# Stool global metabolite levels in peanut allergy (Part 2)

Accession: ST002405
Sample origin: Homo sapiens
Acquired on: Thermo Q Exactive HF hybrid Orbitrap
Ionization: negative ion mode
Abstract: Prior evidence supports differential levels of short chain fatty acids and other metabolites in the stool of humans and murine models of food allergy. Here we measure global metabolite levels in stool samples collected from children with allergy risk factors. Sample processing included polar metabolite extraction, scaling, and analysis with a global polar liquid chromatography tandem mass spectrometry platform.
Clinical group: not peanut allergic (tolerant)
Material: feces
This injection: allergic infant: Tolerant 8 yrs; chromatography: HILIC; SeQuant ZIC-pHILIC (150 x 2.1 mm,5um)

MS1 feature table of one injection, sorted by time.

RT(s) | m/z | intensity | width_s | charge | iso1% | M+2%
874 | 94.996 | 3.7e4 | 8 | - | - | -
875 | 134.960 | 4.9e4 | 75 | - | - | -
878 | 129.055 | 3.5e4 | 32 | - | - | -
878 | 94.997 | 3.4e4 | 5 | - | - | -
879 | 88.039 | 8.1e4 | 155 | - | - | -
879 | 91.039 | 6.0e4 | 33 | - | - | -
879 | 96.976 | 4.9e4 | 8 | - | - | -
879 | 118.941 | 3.7e4 | 15 | - | - | -
883 | 294.904 | 3.7e4 | 55 | - | - | -
886 | 215.018 | 6.8e4 | 26 | - | - | -
889 | 101.023 | 3.5e4 | 19 | - | - | -
896 | 678.209 | 4.6e4 | 15 | 1 | 27 | -
896 | 96.942 | 3.9e4 | 14 | - | - | -
897 | 235.953 | 9.4e4 | 164 | - | - | -
897 | 89.038 | 4.2e4 | 11 | - | - | -
897 | 101.023 | 4.0e4 | 27 | - | - | -
897 | 117.019 | 3.9e4 | 19 | - | - | -
898 | 138.970 | 1.8e5 | 9 | 1 | 2 | -
898 | 98.955 | 1.1e5 | 11 | - | - | -
898 | 194.927 | 6.6e4 | 11 | - | - | -
900 | 216.909 | 9.8e4 | 9 | - | - | -
901 | 158.934 | 1.4e5 | 18 | - | - | -
901 | 122.967 | 5.9e4 | 9 | - | - | -
901 | 134.960 | 5.0e4 | 17 | - | - | -
901 | 238.891 | 4.0e4 | 13 | - | - | -
901 | 260.873 | 3.5e4 | 11 | - | - | -
902 | 129.019 | 4.7e4 | 14 | - | - | -
902 | 335.157 | 4.3e4 | 19 | - | - | -
902 | 129.055 | 3.5e4 | 19 | - | - | -
903 | 224.906 | 5.6e4 | 22 | - | - | -
906 | 143.118 | 1.5e5 | 19 | 1 | 6 | -
909 | 89.008 | 4.0e4 | 11 | - | - | -
909 | 94.963 | 3.7e4 | 14 | - | - | -
912 | 239.056 | 4.0e4 | 15 | - | - | -
913 | 261.007 | 1.6e5 | 17 | 1 | 11 | -
916 | 174.983 | 4.6e4 | 14 | - | - | -
917 | 258.959 | 6.6e4 | 16 | - | - | -
918 | 205.035 | 6.9e4 | 14 | 1 | 15 | -
919 | 163.493 | 8.6e4 | 16 | 2 | 12 | -
921 | 197.006 | 4.6e4 | 11 | - | - | -
921 | 89.008 | 4.4e4 | 15 | - | - | -
921 | 93.018 | 3.4e4 | 18 | - | - | -
922 | 175.067 | 5.9e4 | 11 | 1 | 22 | -
922 | 91.039 | 5.0e4 | 20 | - | - | -
923 | 96.976 | 4.5e4 | 24 | - | - | -
924 | 134.960 | 6.0e4 | 90 | - | - | -
924 | 117.018 | 4.3e4 | 8 | - | - | -
924 | 144.988 | 3.4e4 | 18 | - | - | -
926 | 89.039 | 4.2e4 | 30 | - | - | -
928 | 121.029 | 1.7e5 | 244 | 1 | 5 | -
928 | 89.008 | 3.7e4 | 12 | - | - | -
928 | 115.039 | 3.4e4 | 20 | - | - | -
931 | 122.967 | 1.2e5 | 29 | - | - | -
933 | 101.023 | 4.0e4 | 22 | - | - | -
935 | 98.024 | 3.5e4 | 53 | - | - | -
936 | 94.996 | 3.8e4 | 8 | - | - | -
937 | 90.027 | 5.1e4 | 34 | - | - | -
940 | 122.967 | 1.4e5 | 17 | - | - | -
941 | 129.055 | 4.1e4 | 57 | - | - | -
942 | 105.935 | 4.8e4 | 80 | - | - | -
944 | 101.023 | 3.6e4 | 15 | - | - | -
945 | 93.018 | 3.4e4 | 15 | - | - | -
949 | 101.023 | 3.4e4 | 23 | - | - | -
950 | 143.107 | 2.1e5 | 345 | - | - | -
950 | 115.076 | 1.5e5 | 275 | - | - | -
951 | 94.996 | 3.6e4 | 17 | - | - | -
954 | 122.967 | 1.5e5 | 112 | - | - | -
954 | 94.963 | 4.1e4 | 16 | - | - | -
954 | 89.008 | 3.9e4 | 17 | - | - | -
955 | 117.018 | 4.6e4 | 60 | - | - | -
956 | 93.018 | 3.3e4 | 9 | - | - | -
958 | 94.962 | 3.7e4 | 5 | - | - | -
960 | 222.991 | 8.4e4 | 14 | 1 | 8 | -
962 | 90.027 | 6.1e4 | 25 | - | - | -
962 | 94.996 | 3.6e4 | 42 | - | - | -
968 | 96.976 | 4.8e4 | 17 | - | - | -
970 | 91.039 | 5.7e4 | 63 | - | - | -
971 | 89.039 | 4.2e4 | 6 | - | - | -
975 | 129.055 | 3.7e4 | 13 | - | - | -
976 | 89.008 | 4.0e4 | 6 | - | - | -
978 | 94.963 | 3.6e4 | 6 | - | - | -
979 | 94.996 | 3.5e4 | 6 | - | - | -
980 | 170.490 | 3.8e4 | 9 | - | - | -
982 | 197.009 | 4.4e4 | 20 | - | - | -
983 | 89.008 | 3.9e4 | 8 | - | - | -
983 | 93.018 | 3.7e4 | 30 | - | - | -
984 | 101.023 | 4.3e4 | 22 | - | - | -
984 | 369.028 | 3.9e4 | 50 | - | - | -
986 | 170.986 | 7.7e4 | 16 | - | - | -
986 | 340.985 | 7.6e4 | 17 | - | - | -
987 | 93.000 | 5.6e4 | 118 | - | - | -
989 | 105.935 | 5.7e4 | 29 | - | - | -
989 | 281.108 | 3.3e4 | 54 | - | - | -
991 | 134.960 | 5.6e4 | 10 | - | - | -
991 | 94.963 | 3.8e4 | 9 | - | - | -
991 | 129.055 | 3.4e4 | 30 | - | - | -
992 | 89.008 | 4.3e4 | 10 | - | - | -
993 | 117.018 | 3.8e4 | 6 | - | - | -
993 | 93.018 | 3.6e4 | 26 | - | - | -
995 | 91.039 | 5.2e4 | 25 | - | - | -
996 | 89.038 | 4.1e4 | 8 | - | - | -
996 | 94.996 | 3.6e4 | 20 | - | - | -
996 | 94.963 | 3.4e4 | 10 | - | - | -
998 | 89.008 | 3.8e4 | 9 | - | - | -
1000 | 105.935 | 3.5e4 | 13 | - | - | -
1002 | 96.976 | 4.0e4 | 25 | - | - | -
1004 | 134.960 | 5.4e4 | 33 | - | - | -
1005 | 203.140 | 2.2e5 | 21 | 1 | 6 | -
1005 | 116.071 | 8.3e4 | 261 | - | - | -
1005 | 117.018 | 4.9e4 | 33 | - | - | -
1005 | 94.992 | 3.5e4 | 33 | - | - | -
1009 | 90.027 | 6.0e4 | 68 | - | - | -
1010 | 80.011 | 4.9e4 | 22 | - | - | -
1010 | 96.976 | 4.3e4 | 18 | - | - | -
1012 | 101.023 | 3.8e4 | 14 | - | - | -
1014 | 94.992 | 3.4e4 | 9 | - | - | -
1017 | 93.000 | 5.0e4 | 10 | - | - | -
1025 | 91.039 | 5.8e4 | 29 | - | - | -
1025 | 89.039 | 4.4e4 | 12 | - | - | -
1025 | 94.996 | 3.7e4 | 12 | - | - | -
1029 | 89.008 | 4.3e4 | 19 | - | - | -
1029 | 101.023 | 3.8e4 | 18 | - | - | -
1029 | 94.992 | 3.6e4 | 19 | - | - | -
1030 | 96.976 | 4.4e4 | 11 | - | - | -
1031 | 129.055 | 3.9e4 | 61 | - | - | -
1035 | 105.935 | 4.4e4 | 43 | - | - | -
1040 | 320.062 | 4.5e4 | 14 | - | - | -
1040 | 96.976 | 3.6e4 | 10 | - | - | -
1042 | 101.023 | 3.8e4 | 44 | - | - | -
1043 | 94.992 | 4.2e4 | 10 | - | - | -
1043 | 93.018 | 3.9e4 | 44 | - | - | -
1044 | 117.018 | 4.9e4 | 31 | - | - | -
1045 | 89.039 | 3.9e4 | 10 | - | - | -
1047 | 94.997 | 3.4e4 | 5 | - | - | -
1051 | 94.996 | 3.3e4 | 5 | - | - | -
1052 | 130.087 | 6.4e4 | 94 | - | - | -
1053 | 94.992 | 4.3e4 | 14 | - | - | -
1055 | 246.121 | 9.9e4 | 24 | - | - | -
1056 | 183.125 | 1.9e5 | 23 | 1 | 5 | -
1056 | 131.082 | 7.3e4 | 22 | 1 | 3 | -
1060 | 189.124 | 5.1e4 | 21 | - | - | -
1061 | 94.996 | 3.4e4 | 21 | - | - | -
1062 | 96.976 | 4.0e4 | 21 | - | - | -
1065 | 89.008 | 4.5e4 | 27 | - | - | -
1067 | 89.039 | 4.2e4 | 9 | - | - | -
1071 | 96.976 | 3.9e4 | 11 | - | - | -
1072 | 93.018 | 3.4e4 | 22 | - | - | -
1075 | 89.008 | 4.1e4 | 7 | - | - | -
1075 | 94.963 | 3.9e4 | 8 | - | - | -
1076 | 116.928 | 6.5e4 | 88 | - | - | -
1082 | 96.976 | 4.5e4 | 14 | - | - | -
1082 | 244.167 | 4.0e4 | 20 | - | - | -
1083 | 89.008 | 4.5e4 | 12 | - | - | -
1083 | 117.018 | 4.3e4 | 21 | - | - | -
1083 | 94.963 | 3.9e4 | 10 | - | - | -
1084 | 96.969 | 1.6e5 | 744 | - | - | -
1084 | 93.000 | 7.6e4 | 150 | - | - | -
1086 | 105.935 | 5.0e4 | 54 | - | - | -
1087 | 122.967 | 1.4e5 | 27 | - | - | -
1087 | 91.039 | 5.7e4 | 30 | - | - | -
1089 | 89.038 | 4.6e4 | 21 | - | - | -
1092 | 140.965 | 1.4e5 | 215 | 1 | 11 | -
1092 | 93.018 | 3.4e4 | 9 | - | - | -
1098 | 101.023 | 3.7e4 | 22 | - | - | -
1098 | 143.071 | 3.5e4 | 44 | - | - | -
1100 | 94.963 | 3.6e4 | 5 | - | - | -
1100 | 115.039 | 3.4e4 | 10 | - | - | -
1101 | 89.008 | 4.7e4 | 17 | - | - | -
1101 | 105.935 | 4.1e4 | 12 | - | - | -
1102 | 128.035 | 3.6e4 | 27 | - | - | -
1107 | 91.039 | 5.2e4 | 17 | - | - | -
1107 | 117.018 | 4.5e4 | 34 | - | - | -
1109 | 94.963 | 3.7e4 | 6 | - | - | -
1110 | 246.930 | 8.1e4 | 240 | - | - | -
1110 | 105.935 | 5.2e4 | 27 | - | - | -
1111 | 91.039 | 5.8e4 | 8 | - | - | -
1113 | 115.076 | 1.3e5 | 80 | - | - | -
1113 | 116.928 | 5.9e4 | 44 | - | - | -
1113 | 94.992 | 5.5e4 | 56 | - | - | -
1114 | 262.907 | 3.5e4 | 238 | - | - | -
1115 | 136.972 | 5.9e4 | 7 | - | - | -
1115 | 96.976 | 5.0e4 | 17 | - | - | -
1115 | 93.018 | 3.5e4 | 7 | - | - | -
1119 | 80.011 | 5.1e4 | 148 | - | - | -
1119 | 312.902 | 4.5e4 | 234 | - | - | -
1119 | 101.023 | 4.2e4 | 18 | - | - | -
1120 | 89.038 | 4.7e4 | 21 | - | - | -
1120 | 94.996 | 3.5e4 | 25 | - | - | -
1123 | 122.967 | 1.4e5 | 105 | - | - | -
1123 | 140.965 | 1.4e5 | 13 | - | - | -
1123 | 136.972 | 1.1e5 | 13 | - | - | -
1123 | 334.896 | 3.5e4 | 233 | - | - | -
1124 | 93.018 | 3.4e4 | 8 | - | - | -
1128 | 93.018 | 4.1e4 | 9 | - | - | -
1129 | 89.039 | 4.0e4 | 18 | - | - | -
1129 | 328.879 | 4.0e4 | 232 | - | - | -
1131 | 94.996 | 3.6e4 | 34 | - | - | -
1132 | 247.912 | 4.3e4 | 80 | - | - | -
1135 | 105.935 | 3.9e4 | 10 | - | - | -
1135 | 288.886 | 3.3e4 | 109 | - | - | -
1137 | 156.943 | 1.7e5 | 331 | - | - | -
1142 | 93.018 | 3.4e4 | 17 | - | - | -
1143 | 101.023 | 3.6e4 | 22 | - | - | -
1145 | 94.992 | 7.0e4 | 33 | - | - | -
1146 | 129.055 | 4.5e4 | 94 | - | - | -
1149 | 270.959 | 1.5e5 | 16 | 1 | 5 | 8
1149 | 89.008 | 5.0e4 | 18 | - | - | -
1149 | 117.018 | 4.7e4 | 27 | - | - | -
1150 | 134.975 | 8.1e4 | 13 | - | - | -
1150 | 101.023 | 4.5e4 | 27 | - | - | -
1151 | 89.039 | 4.1e4 | 14 | - | - | -
1157 | 229.080 | 8.7e4 | 22 | 1 | 8 | -
1157 | 94.992 | 7.1e4 | 17 | - | - | -
1157 | 91.039 | 6.1e4 | 72 | - | - | -
1157 | 313.185 | 4.5e4 | 19 | 1 | 14 | -
1157 | 203.088 | 4.5e4 | 24 | - | - | -
1157 | 357.027 | 3.5e4 | 26 | - | - | -
1157 | 143.071 | 3.4e4 | 67 | - | - | -
1157 | 80.964 | 3.3e4 | 76 | - | - | -
1157 | 115.039 | 3.3e4 | 15 | - | - | -
1158 | 121.029 | 1.7e5 | 259 | 1 | 5 | -
1158 | 115.076 | 1.2e5 | 38 | - | - | -
1158 | 153.112 | 4.8e4 | 23 | - | - | -
1158 | 93.018 | 4.3e4 | 14 | - | - | -
1158 | 75.008 | 3.4e4 | 13 | - | - | -
1159 | 88.039 | 6.4e4 | 178 | - | - | -
1159 | 230.075 | 5.0e4 | 27 | - | - | -
1159 | 105.935 | 4.9e4 | 9 | - | - | -
1159 | 96.976 | 4.5e4 | 25 | - | - | -
1159 | 219.066 | 3.5e4 | 23 | - | - | -
1159 | 98.024 | 3.4e4 | 54 | - | - | -
1161 | 185.090 | 6.8e4 | 22 | - | - | -
1161 | 128.034 | 3.7e4 | 40 | - | - | -
1161 | 251.062 | 3.6e4 | 23 | - | - | -
1162 | 89.008 | 5.1e4 | 26 | - | - | -
1162 | 94.963 | 4.1e4 | 21 | - | - | -
1166 | 115.076 | 1.3e5 | 132 | - | - | -
1167 | 130.087 | 6.5e4 | 74 | 1 | 12 | -
1167 | 96.976 | 4.6e4 | 27 | - | - | -
1167 | 129.055 | 4.1e4 | 32 | - | - | -
1167 | 129.091 | 3.5e4 | 8 | - | - | -
1168 | 171.138 | 6.3e4 | 111 | - | - | -
1168 | 128.034 | 3.6e4 | 11 | - | - | -
1168 | 93.018 | 3.5e4 | 9 | - | - | -
1168 | 94.963 | 3.4e4 | 10 | - | - | -
1168 | 116.928 | 3.3e4 | 22 | - | - | -
1169 | 105.935 | 4.6e4 | 28 | - | - | -
1169 | 94.996 | 3.5e4 | 26 | - | - | -
1173 | 75.008 | 3.6e4 | 5 | - | - | -
1174 | 117.018 | 4.7e4 | 70 | - | - | -
1174 | 115.039 | 3.5e4 | 15 | - | - | -
1178 | 143.071 | 3.4e4 | 13 | - | - | -
1181 | 94.992 | 7.6e4 | 18 | - | - | -
1181 | 93.018 | 3.4e4 | 9 | - | - | -
1183 | 89.038 | 5.0e4 | 33 | - | - | -
1188 | 94.963 | 3.5e4 | 13 | - | - | -
1191 | 129.055 | 3.4e4 | 8 | - | - | -
1192 | 89.008 | 3.8e4 | 7 | - | - | -
1196 | 122.967 | 1.3e5 | 6 | - | - | -
1196 | 93.000 | 6.4e4 | 42 | - | - | -
1197 | 116.928 | 3.8e4 | 28 | - | - | -
1204 | 96.976 | 3.7e4 | 28 | - | - | -
1205 | 93.018 | 3.9e4 | 25 | - | - | -
1207 | 122.967 | 1.4e5 | 8 | - | - | -
1207 | 101.024 | 3.3e4 | 9 | - | - | -
1209 | 91.039 | 6.7e4 | 30 | - | - | -
1209 | 130.086 | 5.4e4 | 12 | - | - | -
1210 | 101.023 | 3.5e4 | 42 | - | - | -
1212 | 143.071 | 3.4e4 | 42 | - | - | -
1212 | 98.024 | 3.3e4 | 95 | - | - | -
1214 | 93.018 | 3.8e4 | 14 | - | - | -
1217 | 105.935 | 4.7e4 | 91 | - | - | -
1218 | 89.038 | 5.0e4 | 12 | - | - | -
1218 | 101.023 | 3.8e4 | 18 | - | - | -
1220 | 93.000 | 6.8e4 | 69 | - | - | -
1220 | 128.035 | 3.8e4 | 32 | - | - | -
1222 | 131.082 | 7.8e4 | 19 | - | - | -
1223 | 195.086 | 1.4e5 | 20 | 1 | 7 | -
1223 | 94.996 | 3.5e4 | 19 | - | - | -
1223 | 257.086 | 3.4e4 | 21 | - | - | -
1224 | 89.039 | 5.2e4 | 10 | - | - | -
1224 | 129.055 | 4.8e4 | 37 | - | - | -
1227 | 235.079 | 3.6e4 | 25 | - | - | -
1228 | 93.018 | 4.7e4 | 13 | - | - | -
1228 | 94.963 | 4.1e4 | 14 | - | - | -
1229 | 80.011 | 5.4e4 | 103 | - | - | -
1229 | 96.976 | 4.8e4 | 15 | - | - | -
1232 | 89.008 | 4.8e4 | 29 | - | - | -
1233 | 117.018 | 5.1e4 | 8 | - | - | -
1234 | 89.008 | 5.1e4 | 13 | - | - | -
1236 | 128.034 | 3.5e4 | 23 | - | - | -
1237 | 116.928 | 3.6e4 | 11 | - | - | -
1239 | 89.038 | 5.2e4 | 23 | - | - | -
1239 | 94.996 | 3.5e4 | 23 | - | - | -
1246 | 116.928 | 3.4e4 | 22 | - | - | -
1248 | 246.930 | 9.6e4 | 392 | - | - | -
1248 | 75.008 | 3.4e4 | 36 | - | - | -
1251 | 143.107 | 1.7e5 | 77 | - | - | -
1251 | 96.976 | 3.6e4 | 22 | - | - | -
1252 | 145.098 | 4.2e4 | 138 | 1 | 6 | -
1255 | 89.039 | 4.3e4 | 15 | - | - | -
1255 | 143.071 | 3.5e4 | 23 | - | - | -
1258 | 122.967 | 1.4e5 | 38 | - | - | -
1262 | 96.976 | 4.5e4 | 10 | - | - | -
1264 | 94.963 | 3.6e4 | 34 | - | - | -
1265 | 89.008 | 5.4e4 | 17 | - | - | -
1265 | 96.959 | 4.6e4 | 66 | - | - | -
1265 | 101.023 | 4.5e4 | 71 | - | - | -
1265 | 116.928 | 3.4e4 | 26 | - | - | -
1266 | 91.039 | 6.1e4 | 52 | - | - | -
1267 | 87.008 | 5.8e4 | 689 | - | - | -
1267 | 93.018 | 4.0e4 | 30 | - | - | -
1270 | 134.960 | 8.0e4 | 279 | - | - | -
1270 | 115.039 | 3.3e4 | 25 | - | - | -
1275 | 117.018 | 4.6e4 | 26 | - | - | -
1279 | 96.976 | 3.4e4 | 7 | - | - | -
1282 | 91.039 | 6.3e4 | 15 | - | - | -
1283 | 88.039 | 6.1e4 | 277 | - | - | -
1287 | 80.011 | 4.7e4 | 43 | - | - | -
1288 | 75.008 | 3.5e4 | 19 | - | - | -
1288 | 94.996 | 3.4e4 | 48 | - | - | -
1290 | 89.038 | 5.4e4 | 46 | - | - | -
1290 | 96.976 | 3.5e4 | 8 | - | - | -
1295 | 117.019 | 5.0e4 | 35 | - | - | -
1295 | 101.023 | 3.5e4 | 13 | - | - | -
1295 | 115.039 | 3.4e4 | 24 | - | - | -
1296 | 145.098 | 3.8e4 | 13 | - | - | -
1297 | 247.912 | 6.2e4 | 283 | - | - | -
1297 | 93.018 | 4.0e4 | 24 | - | - | -
1299 | 115.076 | 1.1e5 | 14 | - | - | -
1299 | 91.039 | 5.8e4 | 10 | - | - | -
1299 | 105.935 | 4.8e4 | 12 | - | - | -
1301 | 93.000 | 6.7e4 | 21 | - | - | -
1303 | 91.039 | 6.7e4 | 39 | - | - | -
1304 | 116.071 | 6.9e4 | 188 | - | - | -
1304 | 89.008 | 4.7e4 | 6 | - | - | -
1305 | 140.965 | 1.7e5 | 405 | - | - | -
1305 | 96.976 | 4.2e4 | 16 | - | - | -
1305 | 101.023 | 4.0e4 | 14 | - | - | -
1308 | 93.000 | 6.6e4 | 39 | - | - | -
1309 | 95.979 | 8.4e4 | 163 | - | - | -
1312 | 89.008 | 5.5e4 | 12 | - | - | -
1312 | 96.976 | 4.1e4 | 15 | - | - | -
1312 | 94.963 | 3.6e4 | 12 | - | - | -
1314 | 122.967 | 1.3e5 | 20 | - | - | -
1314 | 129.055 | 3.8e4 | 9 | - | - | -
1317 | 89.039 | 5.0e4 | 11 | - | - | -
1317 | 105.935 | 4.3e4 | 21 | - | - | -
1317 | 98.024 | 3.3e4 | 45 | - | - | -
1318 | 180.958 | 1.4e5 | 357 | - | - | -
1319 | 101.023 | 3.4e4 | 20 | - | - | -
1321 | 96.959 | 3.9e4 | 34 | - | - | -
1323 | 89.038 | 4.8e4 | 15 | - | - | -
1325 | 105.935 | 5.6e4 | 22 | - | - | -
1326 | 280.898 | 4.3e4 | 235 | - | - | -
1326 | 94.963 | 3.6e4 | 17 | - | - | -
1327 | 143.071 | 3.6e4 | 77 | - | - | -
1331 | 80.011 | 4.3e4 | 33 | - | - | -
1332 | 93.018 | 4.4e4 | 8 | - | - | -
1335 | 227.915 | 3.9e4 | 74 | - | - | -
1335 | 96.976 | 3.6e4 | 23 | - | - | -
1336 | 115.039 | 3.8e4 | 20 | - | - | -
1337 | 89.039 | 5.5e4 | 11 | - | - | -
1337 | 94.996 | 3.4e4 | 9 | - | - | -
1339 | 93.018 | 3.9e4 | 6 | - | - | -
1340 | 101.023 | 3.5e4 | 29 | - | - | -
1341 | 98.024 | 3.4e4 | 46 | - | - | -
1342 | 129.055 | 4.2e4 | 29 | - | - | -
1342 | 117.019 | 4.0e4 | 37 | - | - | -
1344 | 143.107 | 1.6e5 | 26 | - | - | -
1344 | 171.138 | 7.1e4 | 319 | - | - | -
1344 | 334.896 | 4.1e4 | 242 | - | - | -
1344 | 128.035 | 3.7e4 | 27 | - | - | -
1346 | 122.967 | 1.3e5 | 41 | - | - | -
1348 | 101.023 | 4.0e4 | 19 | - | - | -
1349 | 115.076 | 1.3e5 | 46 | - | - | -
1349 | 93.018 | 3.4e4 | 9 | - | - | -
1352 | 96.976 | 4.2e4 | 10 | - | - | -
1354 | 89.008 | 5.5e4 | 14 | - | - | -
1355 | 143.107 | 2.2e5 | 123 | - | - | -
1355 | 115.076 | 1.3e5 | 149 | - | - | -
1355 | 165.040 | 3.8e4 | 17 | - | - | -
1357 | 93.000 | 7.2e4 | 34 | - | - | -
1358 | 129.055 | 4.5e4 | 40 | 1 | 6 | -
1358 | 143.071 | 3.7e4 | 50 | - | - | -
1359 | 122.967 | 1.3e5 | 6 | - | - | -
1361 | 89.039 | 5.0e4 | 7 | - | - | -
1361 | 94.963 | 3.4e4 | 12 | - | - | -
1363 | 89.008 | 4.7e4 | 35 | - | - | -
1363 | 93.018 | 4.3e4 | 36 | - | - | -
1363 | 105.935 | 4.0e4 | 19 | - | - | -
1364 | 89.038 | 5.4e4 | 10 | - | - | -
1364 | 94.996 | 3.3e4 | 17 | - | - | -
1367 | 96.976 | 4.1e4 | 10 | - | - | -
1370 | 122.967 | 1.4e5 | 43 | - | - | -
1370 | 96.959 | 3.7e4 | 61 | - | - | -
1370 | 101.023 | 3.5e4 | 10 | - | - | -
1371 | 288.886 | 4.3e4 | 291 | - | - | -
1372 | 115.039 | 4.0e4 | 27 | - | - | -
1374 | 105.935 | 4.9e4 | 28 | - | - | -
